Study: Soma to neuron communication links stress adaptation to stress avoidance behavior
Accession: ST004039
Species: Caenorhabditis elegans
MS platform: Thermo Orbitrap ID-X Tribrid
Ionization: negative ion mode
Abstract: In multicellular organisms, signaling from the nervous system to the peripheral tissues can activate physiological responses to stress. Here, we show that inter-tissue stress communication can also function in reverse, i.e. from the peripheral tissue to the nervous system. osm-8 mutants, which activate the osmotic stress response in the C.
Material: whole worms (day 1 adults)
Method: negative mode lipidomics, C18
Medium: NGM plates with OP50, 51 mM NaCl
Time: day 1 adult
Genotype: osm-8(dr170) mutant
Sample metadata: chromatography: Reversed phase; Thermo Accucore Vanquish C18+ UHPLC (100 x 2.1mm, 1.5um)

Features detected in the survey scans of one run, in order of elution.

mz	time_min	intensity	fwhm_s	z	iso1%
455.337	15.28	7.0e4	20	-	-
453.358	15.28	6.5e4	20	-	-
353.197	15.28	6.5e4	29	-	-
453.234	15.28	6.4e4	97	-	-
323.150	15.28	6.0e4	85	-	-
315.217	15.28	5.9e4	29	-	-
290.132	15.28	5.6e4	158	-	-
571.312	15.28	5.6e4	12	-	-
563.307	15.28	5.5e4	210	-	-
369.228	15.28	5.2e4	47	-	-
485.275	15.28	5.2e4	91	-	-
513.270	15.28	4.8e4	24	-	-
397.259	15.28	4.8e4	67	-	-
557.296	15.28	4.8e4	32	-	-
399.311	15.28	4.6e4	21	-	-
479.249	15.28	4.6e4	44	-	-
471.296	15.28	4.5e4	58	-	-
543.281	15.28	4.4e4	21	-	-
446.247	15.28	4.1e4	11	-	-
344.179	15.28	4.0e4	24	-	-
387.202	15.30	2.5e5	719	-	-
770.613	15.30	2.3e5	9	1	52
383.280	15.30	1.4e5	11	-	-
815.543	15.30	1.4e5	9	1	72
833.610	15.30	1.3e5	8	-	-
371.244	15.30	1.1e5	12	-	-
310.202	15.30	1.0e5	27	-	-
1488.099	15.30	9.7e4	6	-	-
325.129	15.30	8.3e4	78	-	-
427.197	15.30	8.3e4	81	-	-
349.186	15.30	7.5e4	59	-	-
383.244	15.30	6.7e4	82	-	-
773.614	15.30	6.7e4	12	-	-
575.343	15.30	6.2e4	43	-	-
485.312	15.30	6.1e4	58	-	-
397.295	15.30	6.0e4	68	-	-
575.270	15.30	5.8e4	38	-	-
387.275	15.30	5.3e4	32	-	-
478.237	15.30	5.2e4	18	-	-
485.348	15.30	5.0e4	12	-	-
